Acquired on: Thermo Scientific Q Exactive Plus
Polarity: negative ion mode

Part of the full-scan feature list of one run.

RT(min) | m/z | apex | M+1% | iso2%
12.59 | 467.3009 | 4.2e5 | - | -
12.59 | 337.1447 | 1.9e5 | - | -
12.59 | 799.5945 | 9.4e4 | - | -
12.59 | 498.2821 | 8.9e4 | 34 | -
12.61 | 513.2891 | 8.5e5 | 28 | -
12.61 | 385.0927 | 7.9e5 | 20 | -
12.61 | 449.2907 | 4.8e5 | 22 | -
12.61 | 803.5662 | 3.1e5 | - | -
12.61 | 134.8651 | 2.6e5 | - | -
12.61 | 513.3253 | 1.7e5 | 35 | -
12.61 | 845.5726 | 1.6e5 | - | -
12.61 | 576.2023 | 1.5e5 | - | -
12.61 | 523.3279 | 1.5e5 | - | -
12.61 | 419.2442 | 1.3e5 | - | -
12.61 | 421.2957 | 1.2e5 | - | -
12.61 | 136.8631 | 1.2e5 | - | -
12.61 | 573.1810 | 1.0e5 | - | -
12.61 | 429.2648 | 9.9e4 | - | -
12.62 | 479.3378 | 6.6e5 | 34 | -
12.62 | 535.1999 | 6.2e5 | 37 | 18
12.62 | 511.3275 | 4.8e5 | - | -
12.62 | 801.5516 | 4.2e5 | - | -
12.62 | 287.2228 | 2.9e5 | 19 | -
12.62 | 345.2104 | 2.7e5 | 19 | -
12.62 | 425.2457 | 2.7e5 | - | -
12.62 | 463.3065 | 2.5e5 | - | -
12.62 | 474.2855 | 2.5e5 | - | -
12.62 | 521.2579 | 2.1e5 | 31 | -
12.62 | 441.2856 | 1.9e5 | 26 | -
12.62 | 468.2368 | 1.7e5 | - | -
12.62 | 519.3327 | 1.6e5 | - | -
12.62 | 343.1951 | 1.6e5 | - | -
12.62 | 797.5804 | 1.6e5 | 58 | -
12.62 | 97.4393 | 1.5e5 | - | -
12.62 | 423.2521 | 1.5e5 | - | -
12.62 | 474.2466 | 1.1e5 | - | -
12.62 | 374.2444 | 1.1e5 | - | -
12.62 | 514.3488 | 1.1e5 | - | -
12.63 | 420.2501 | 5.9e5 | - | -
12.63 | 280.1245 | 2.2e5 | - | -
12.63 | 372.2754 | 1.8e5 | - | -
12.63 | 471.3111 | 1.6e5 | - | -
12.63 | 474.2627 | 1.3e5 | - | -
12.63 | 525.2444 | 1.1e5 | - | -
12.63 | 267.1965 | 1.0e5 | - | -
12.63 | 386.2913 | 9.1e4 | - | -
12.64 | 481.1077 | 7.4e5 | 18 | -
12.64 | 339.0872 | 1.9e5 | - | -
12.64 | 544.1034 | 1.2e5 | - | -
12.65 | 425.1489 | 8.4e5 | 24 | -
12.65 | 467.2471 | 8.3e5 | 28 | -
12.65 | 431.1839 | 6.5e5 | 20 | -
12.65 | 679.4058 | 3.8e5 | 43 | -
12.65 | 442.1388 | 2.9e5 | - | -
12.65 | 361.1326 | 2.4e5 | - | -
12.65 | 425.2911 | 2.2e5 | 26 | -
12.65 | 470.1948 | 1.9e5 | - | -
12.65 | 448.1740 | 1.2e5 | - | -
12.65 | 498.2977 | 1.2e5 | - | -
12.65 | 379.1435 | 1.1e5 | - | -
12.65 | 493.1363 | 1.0e5 | - | -
12.65 | 501.3221 | 1.0e5 | 31 | -
12.65 | 617.2942 | 8.9e4 | 28 | -
12.67 | 464.1596 | 5.5e5 | 27 | 11
12.67 | 424.2467 | 4.5e5 | - | -
12.67 | 195.1391 | 4.0e5 | - | -
12.67 | 265.1810 | 1.7e5 | - | -
12.67 | 445.2955 | 1.0e5 | - | -
12.67 | 477.2291 | 9.2e4 | - | -
12.68 | 383.0772 | 6.9e5 | 23 | -
12.69 | 425.1183 | 4.7e5 | - | -
12.69 | 349.1658 | 1.8e5 | 17 | -
12.69 | 464.1295 | 9.6e4 | - | -
12.70 | 571.1139 | 3.2e5 | - | -
12.70 | 760.3984 | 1.2e5 | - | -
12.70 | 643.4272 | 1.0e5 | 33 | -
12.71 | 487.3429 | 6.9e5 | 33 | -
12.71 | 533.3486 | 6.8e5 | 34 | 7
12.71 | 481.1080 | 4.0e5 | 18 | -
12.71 | 485.3274 | 3.2e5 | 35 | -
12.71 | 191.0075 | 2.4e5 | - | -
12.71 | 383.3280 | 2.1e5 | - | -
12.71 | 555.3316 | 2.0e5 | 30 | -
12.71 | 566.1243 | 1.3e5 | - | -
12.71 | 570.0966 | 1.1e5 | - | -
12.71 | 575.1086 | 1.1e5 | - | -
12.71 | 544.1037 | 9.9e4 | - | -
12.72 | 498.2135 | 9.4e5 | 31 | -
12.72 | 449.1738 | 9.4e5 | 24 | 30
12.72 | 319.1915 | 6.0e5 | 21 | -
12.72 | 146.9386 | 6.0e5 | - | -
12.72 | 901.5996 | 4.3e5 | 59 | -
12.72 | 476.1928 | 3.0e5 | 27 | -
12.72 | 527.3127 | 2.5e5 | 35 | -
12.72 | 365.1970 | 2.4e5 | - | -
12.72 | 84.0077 | 2.3e5 | - | -
12.72 | 345.2105 | 2.2e5 | - | -
12.72 | 787.4196 | 1.9e5 | 37 | -
12.72 | 485.1027 | 1.8e5 | - | -
12.72 | 287.2229 | 1.8e5 | - | -
